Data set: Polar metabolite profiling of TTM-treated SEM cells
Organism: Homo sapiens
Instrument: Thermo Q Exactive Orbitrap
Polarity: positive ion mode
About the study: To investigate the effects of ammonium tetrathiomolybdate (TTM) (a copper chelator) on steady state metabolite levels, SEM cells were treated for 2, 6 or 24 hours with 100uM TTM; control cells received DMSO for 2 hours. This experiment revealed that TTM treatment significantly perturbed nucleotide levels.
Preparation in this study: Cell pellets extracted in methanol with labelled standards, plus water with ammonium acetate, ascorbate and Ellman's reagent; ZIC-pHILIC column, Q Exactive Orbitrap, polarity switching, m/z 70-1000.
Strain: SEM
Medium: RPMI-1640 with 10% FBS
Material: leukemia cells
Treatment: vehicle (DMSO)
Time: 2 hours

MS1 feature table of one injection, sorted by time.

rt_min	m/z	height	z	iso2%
9.37	428.141	1.5e5	-	-
9.37	287.097	1.4e5	-	-
9.37	317.087	1.3e5	-	-
9.37	386.109	1.0e5	-	-
9.39	249.119	2.4e5	-	-
9.39	101.060	2.3e5	-	-
9.39	267.098	2.0e5	-	-
9.39	287.077	1.2e5	-	-
9.41	376.125	3.2e5	-	-
9.41	370.146	1.9e5	-	-
9.41	347.109	1.5e5	-	-
9.41	357.082	1.4e5	-	-
9.41	248.124	1.3e5	-	-
9.43	148.053	8.3e5	-	-
9.43	193.082	6.1e5	-	-
9.43	328.067	5.6e5	-	-
9.43	375.092	5.0e5	-	-
9.43	338.120	4.9e5	-	-
9.43	246.109	4.6e5	-	-
9.43	433.097	3.8e5	-	-
9.43	330.130	3.7e5	-	-
9.43	148.052	3.4e5	-	-
9.43	201.059	2.8e5	-	-
9.43	145.050	2.6e5	-	-
9.43	332.109	2.4e5	-	-
9.43	184.109	1.9e5	-	-
9.43	333.178	1.6e5	-	-
9.43	227.114	1.6e5	-	-
9.43	333.130	1.5e5	-	-
9.43	343.115	1.5e5	-	-
9.43	109.102	1.2e5	-	-
9.43	366.140	1.1e5	-	-
9.45	110.072	4.1e5	-	-
9.45	498.147	2.6e5	-	-
9.45	329.098	1.9e5	-	-
9.45	281.107	1.5e5	-	-
9.45	304.067	1.3e5	-	-
9.45	137.071	1.1e5	-	-
9.47	274.056	8.7e5	-	-
9.47	96.045	7.5e5	-	-
9.47	164.056	5.1e5	-	-
9.47	528.158	4.5e5	-	-
9.47	226.038	4.2e5	-	-
9.47	537.043	3.6e5	-	-
9.47	405.102	3.6e5	-	-
9.47	192.025	3.2e5	-	-
9.47	391.175	3.2e5	-	-
9.47	530.173	2.7e5	-	-
9.47	384.115	2.6e5	-	-
9.47	500.163	2.3e5	-	-
9.47	127.039	2.2e5	-	-
9.47	274.104	1.7e5	-	-
9.47	130.059	1.7e5	-	-
9.47	452.141	1.6e5	-	-
9.47	193.134	1.6e5	-	-
9.47	307.114	1.5e5	-	-
9.47	403.136	1.4e5	-	-
9.47	250.051	1.3e5	-	-
9.47	89.055	1.2e5	-	-
9.47	367.095	1.2e5	-	-
9.48	85.029	4.4e5	-	-
9.48	126.055	3.6e5	-	-
9.48	266.124	2.8e5	-	-
9.48	340.136	2.4e5	-	-
9.48	558.167	2.4e5	-	-
9.48	160.181	2.3e5	-	-
9.48	234.051	2.2e5	-	-
9.48	322.018	2.2e5	-	-
9.48	191.165	2.1e5	-	-
9.48	314.099	1.9e5	-	-
9.48	313.144	1.7e5	-	-
9.48	153.071	1.6e5	-	-
9.48	425.046	1.5e5	-	-
9.48	245.114	1.5e5	-	-
9.48	468.136	1.4e5	-	-
9.48	356.119	1.4e5	-	-
9.50	150.077	9.1e5	-	-
9.50	136.064	7.8e5	-	-
9.50	131.034	7.6e5	-	-
9.50	146.166	6.9e5	-	-
9.50	160.061	6.8e5	-	-
9.50	238.046	3.3e5	-	-
9.50	256.046	2.7e5	-	-
9.50	402.104	2.0e5	-	-
9.50	365.108	1.9e5	-	-
9.50	342.082	1.9e5	-	-
9.50	295.212	1.6e5	-	-
9.50	294.055	1.5e5	-	-
9.50	312.129	1.5e5	-	-
9.50	356.098	1.3e5	-	-
9.50	243.062	1.2e5	-	-
9.52	110.057	4.3e5	-	-
9.52	264.048	4.2e5	-	-
9.52	516.155	3.8e5	-	-
9.52	284.033	3.8e5	-	-
9.52	401.152	2.4e5	-	-
9.52	213.088	1.7e5	-	-
9.54	538.137	4.0e5	-	-
9.54	186.197	3.8e5	-	-
9.54	115.039	2.9e5	-	-
